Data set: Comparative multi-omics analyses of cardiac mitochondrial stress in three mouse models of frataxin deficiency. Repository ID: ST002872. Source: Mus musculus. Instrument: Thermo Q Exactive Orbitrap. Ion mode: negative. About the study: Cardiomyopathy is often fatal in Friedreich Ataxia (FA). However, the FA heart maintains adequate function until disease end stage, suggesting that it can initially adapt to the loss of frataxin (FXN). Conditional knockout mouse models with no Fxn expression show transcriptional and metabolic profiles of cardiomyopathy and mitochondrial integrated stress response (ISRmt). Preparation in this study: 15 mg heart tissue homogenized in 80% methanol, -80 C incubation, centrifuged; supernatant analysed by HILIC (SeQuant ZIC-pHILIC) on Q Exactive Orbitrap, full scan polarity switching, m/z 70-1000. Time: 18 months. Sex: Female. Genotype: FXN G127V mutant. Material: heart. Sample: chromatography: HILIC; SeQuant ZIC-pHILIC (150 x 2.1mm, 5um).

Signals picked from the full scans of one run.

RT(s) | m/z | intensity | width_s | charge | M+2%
549 | 146.966 | 3.0e5 | 43 | - | -
552 | 89.024 | 2.3e7 | 27 | - | -
557 | 102.056 | 3.2e5 | 23 | 1 | -
559 | 157.036 | 2.1e6 | 19 | - | -
560 | 149.045 | 2.5e5 | 15 | - | -
561 | 75.009 | 9.8e5 | 139 | 1 | -
562 | 192.088 | 1.6e5 | 13 | - | -
564 | 217.048 | 4.8e5 | 19 | 1 | 33
565 | 181.072 | 7.5e5 | 18 | 1 | -
574 | 181.029 | 5.0e5 | 13 | 1 | 4
575 | 155.002 | 2.2e5 | 92 | - | -
578 | 164.039 | 2.8e5 | 13 | - | -
579 | 195.044 | 3.3e5 | 14 | 1 | -
580 | 784.149 | 1.7e5 | 13 | 1 | 9
583 | 215.033 | 1.1e6 | 13 | 1 | 34
583 | 242.052 | 3.7e5 | 14 | 1 | -
583 | 252.066 | 3.4e5 | 14 | - | -
584 | 88.040 | 8.0e5 | 5 | - | -
585 | 208.082 | 5.1e5 | 10 | 1 | -
587 | 101.024 | 4.8e5 | 63 | 1 | -
587 | 348.087 | 1.9e5 | 12 | 1 | -
588 | 283.113 | 6.8e5 | 28 | - | -
589 | 88.040 | 1.1e7 | 5 | - | -
589 | 149.045 | 3.4e5 | 12 | - | -
589 | 239.115 | 1.8e5 | 11 | 1 | -
590 | 310.114 | 2.6e5 | 12 | 1 | -
591 | 316.116 | 1.5e6 | 15 | 1 | 2
591 | 242.080 | 3.8e5 | 15 | 1 | -
593 | 130.051 | 3.6e6 | 12 | 1 | -
593 | 105.019 | 1.0e6 | 13 | 1 | -
593 | 387.165 | 7.2e5 | 13 | 1 | -
594 | 310.125 | 6.1e5 | 23 | 1 | -
594 | 212.065 | 3.0e5 | 30 | - | -
594 | 165.040 | 2.2e5 | 13 | - | -
594 | 139.984 | 1.8e5 | 8 | - | -
594 | 302.055 | 1.7e5 | 12 | - | -
594 | 209.030 | 1.7e5 | 33 | - | -
595 | 107.996 | 2.1e5 | 28 | - | -
596 | 261.131 | 2.8e6 | 14 | 1 | -
596 | 392.201 | 1.0e6 | 14 | 1 | -
596 | 103.040 | 4.9e5 | 6 | - | -
596 | 166.039 | 3.8e5 | 18 | 1 | 35
596 | 114.020 | 2.9e5 | 95 | - | -
596 | 785.408 | 2.4e5 | 17 | 1 | -
598 | 130.062 | 4.7e7 | 16 | 1 | -
598 | 131.059 | 4.9e5 | 17 | - | -
598 | 654.339 | 3.9e5 | 14 | 1 | 6
598 | 131.046 | 2.6e5 | 13 | - | -
598 | 523.270 | 2.1e5 | 16 | - | -
598 | 297.108 | 1.7e5 | 17 | - | -
600 | 88.040 | 3.2e7 | 14 | 1 | -
600 | 89.044 | 1.1e6 | 22 | - | -
600 | 130.057 | 3.0e5 | 14 | - | -
601 | 126.031 | 8.4e5 | 8 | - | -
601 | 130.058 | 1.7e5 | 8 | - | -
602 | 88.037 | 2.5e5 | 14 | - | -
602 | 137.035 | 2.2e5 | 451 | - | -
603 | 72.009 | 2.4e5 | 14 | - | -
605 | 112.052 | 2.4e7 | 36 | 1 | -
605 | 113.049 | 2.7e5 | 31 | - | -
605 | 99.009 | 2.5e5 | 12 | - | -
605 | 132.030 | 2.1e5 | 12 | - | -
606 | 118.051 | 2.2e7 | 14 | 1 | 1
606 | 89.024 | 1.3e7 | 7 | - | -
606 | 117.019 | 1.5e6 | 102 | - | -
606 | 125.018 | 6.1e5 | 17 | - | -
606 | 88.043 | 2.3e5 | 11 | - | -
607 | 154.062 | 1.4e7 | 14 | 1 | 1
607 | 135.030 | 4.3e6 | 24 | - | -
607 | 298.114 | 1.4e6 | 14 | 1 | 3
607 | 74.025 | 4.3e5 | 18 | - | -
607 | 228.081 | 3.5e5 | 17 | - | -
607 | 143.035 | 3.2e5 | 533 | - | -
607 | 367.105 | 2.4e5 | 13 | 1 | -
608 | 334.125 | 4.1e5 | 14 | 1 | -
608 | 113.024 | 2.7e5 | 44 | - | -
608 | 112.048 | 1.7e5 | 28 | - | -
610 | 126.031 | 1.0e6 | 61 | 1 | -
610 | 110.036 | 5.1e5 | 24 | - | -
610 | 178.072 | 1.8e5 | 12 | - | -
610 | 239.077 | 1.8e5 | 43 | - | -
610 | 307.113 | 1.7e5 | 8 | 1 | -
611 | 99.009 | 2.6e5 | 35 | - | -
612 | 89.024 | 1.2e7 | 31 | - | -
612 | 129.019 | 1.0e6 | 18 | - | -
612 | 179.056 | 9.8e5 | 39 | 1 | -
612 | 101.024 | 6.1e5 | 72 | 1 | -
613 | 88.040 | 1.9e7 | 10 | - | -
613 | 287.052 | 7.2e5 | 13 | 1 | -
613 | 135.971 | 3.2e5 | 91 | - | -
613 | 242.052 | 2.6e5 | 10 | - | -
613 | 167.013 | 2.0e5 | 12 | - | -
614 | 245.043 | 3.1e6 | 10 | 1 | 2
614 | 124.007 | 1.5e6 | 4 | - | -
614 | 215.033 | 1.1e6 | 11 | 1 | 31
614 | 226.996 | 2.6e5 | 9 | - | -
618 | 167.021 | 1.4e6 | 10 | 1 | -
618 | 271.004 | 6.0e5 | 31 | - | -
618 | 136.033 | 1.8e5 | 25 | - | -
619 | 108.012 | 9.1e5 | 10 | - | -
619 | 79.957 | 2.0e5 | 4 | - | -
620 | 292.036 | 9.6e5 | 8 | 1 | 5
620 | 155.002 | 2.7e5 | 67 | - | -
622 | 103.040 | 4.0e5 | 65 | - | -
622 | 206.010 | 2.4e5 | 24 | - | -
624 | 123.993 | 1.8e5 | 4 | - | -
625 | 124.023 | 2.7e5 | 9 | - | -
626 | 123.969 | 6.6e5 | 11 | - | -
626 | 249.011 | 2.4e5 | 15 | - | -
628 | 79.957 | 1.9e6 | 7 | - | -
628 | 936.601 | 2.4e5 | 18 | 1 | -
629 | 499.051 | 6.4e6 | 13 | 1 | 18
629 | 124.002 | 2.6e6 | 15 | - | -
629 | 624.065 | 2.2e6 | 13 | 1 | 23
629 | 374.036 | 4.6e5 | 13 | - | -
629 | 811.587 | 2.2e5 | 13 | 2 | -
630 | 249.022 | 4.4e7 | 14 | 1 | 9
630 | 119.035 | 2.3e6 | 6 | - | -
630 | 749.079 | 1.6e6 | 13 | 1 | 28
630 | 125.004 | 1.3e6 | 16 | 1 | 30
630 | 874.093 | 1.1e6 | 15 | 1 | 42
630 | 250.020 | 4.0e5 | 15 | - | -
630 | 106.981 | 1.9e5 | 12 | - | -
631 | 124.007 | 3.8e8 | 15 | 1 | 5
631 | 125.010 | 8.5e6 | 15 | 1 | 5
631 | 125.007 | 2.9e6 | 15 | 1 | 13
631 | 270.076 | 1.0e6 | 14 | - | -
631 | 999.107 | 5.4e5 | 15 | - | -
631 | 145.055 | 4.2e5 | 15 | - | -
631 | 874.593 | 2.1e5 | 12 | 1 | -
631 | 812.585 | 1.8e5 | 15 | - | -
632 | 146.065 | 4.0e6 | 17 | 1 | -
632 | 88.040 | 1.7e6 | 11 | - | -
632 | 130.087 | 4.5e5 | 54 | - | -
632 | 403.555 | 2.1e5 | 20 | 2 | -
632 | 112.053 | 2.1e5 | 11 | - | -
633 | 145.062 | 7.0e7 | 17 | 1 | 1
633 | 124.011 | 2.9e6 | 13 | 1 | 1
633 | 123.972 | 7.4e5 | 14 | - | -
633 | 146.059 | 5.6e5 | 15 | - | -
635 | 127.051 | 2.4e6 | 17 | - | -
635 | 214.048 | 1.7e5 | 15 | - | -
636 | 145.066 | 8.8e5 | 9 | 1 | 55
636 | 145.069 | 4.8e5 | 5 | - | -
636 | 291.131 | 2.2e5 | 12 | - | -
637 | 145.056 | 4.3e5 | 15 | - | -
637 | 123.993 | 2.2e5 | 18 | - | -
638 | 128.035 | 1.1e7 | 12 | 1 | -
638 | 89.024 | 9.2e6 | 5 | - | -
638 | 129.019 | 7.7e5 | 20 | - | -
639 | 88.040 | 1.4e6 | 11 | - | -
639 | 117.019 | 1.3e6 | 21 | - | -
639 | 113.055 | 4.8e5 | 14 | - | -
639 | 133.052 | 3.2e5 | 141 | - | -
639 | 119.976 | 2.5e5 | 11 | - | -
643 | 128.035 | 1.1e7 | 27 | - | -
644 | 89.024 | 9.0e6 | 28 | - | -
644 | 109.004 | 2.0e6 | 34 | - | -
644 | 134.895 | 9.7e5 | 25 | - | -
644 | 468.139 | 4.3e5 | 10 | 1 | -
644 | 119.976 | 4.3e5 | 13 | - | -
645 | 74.025 | 5.6e6 | 5 | - | -
645 | 179.056 | 9.7e5 | 5 | - | -
645 | 181.038 | 3.4e5 | 11 | - | -
645 | 181.966 | 2.0e5 | 17 | - | -
647 | 308.099 | 2.2e5 | 7 | - | -
647 | 300.039 | 2.0e5 | 24 | - | -
647 | 242.034 | 1.7e5 | 8 | - | -
648 | 379.101 | 1.5e6 | 10 | 1 | 32
648 | 226.996 | 8.3e5 | 22 | 1 | 35
648 | 173.009 | 3.2e5 | 21 | - | -
648 | 294.083 | 2.9e5 | 11 | 1 | -
649 | 131.046 | 1.7e7 | 12 | 1 | -
649 | 662.101 | 2.3e6 | 13 | 1 | 6
649 | 113.036 | 1.5e6 | 12 | 1 | -
649 | 114.020 | 8.5e5 | 15 | 1 | -
649 | 135.030 | 7.3e5 | 19 | 1 | -
649 | 787.115 | 4.6e5 | 11 | 1 | 11
649 | 166.029 | 2.0e5 | 16 | - | -
649 | 95.025 | 1.8e5 | 13 | - | -
650 | 540.053 | 1.0e6 | 13 | 1 | 4
650 | 211.001 | 2.0e5 | 13 | - | -
651 | 195.051 | 4.3e6 | 15 | 1 | 1
651 | 96.970 | 2.1e6 | 22 | - | -
651 | 191.020 | 1.7e6 | 27 | - | -
651 | 698.078 | 1.6e6 | 12 | 1 | 35
651 | 87.009 | 5.7e5 | 36 | - | -
651 | 576.030 | 5.6e5 | 12 | 1 | 35
651 | 167.023 | 3.9e5 | 11 | - | -
651 | 146.046 | 3.2e5 | 16 | - | -
651 | 209.030 | 2.8e5 | 24 | - | -
653 | 74.025 | 8.3e6 | 6 | 1 | 1
653 | 104.035 | 2.4e6 | 4 | - | -
653 | 210.931 | 4.9e5 | 11 | - | -
653 | 125.001 | 3.2e5 | 10 | - | -
653 | 136.891 | 3.2e5 | 25 | - | -
653 | 130.957 | 3.0e5 | 15 | - | -
653 | 202.978 | 2.4e5 | 10 | - | -
653 | 720.060 | 1.7e5 | 12 | 1 | 34
653 | 348.087 | 1.7e5 | 13 | - | -
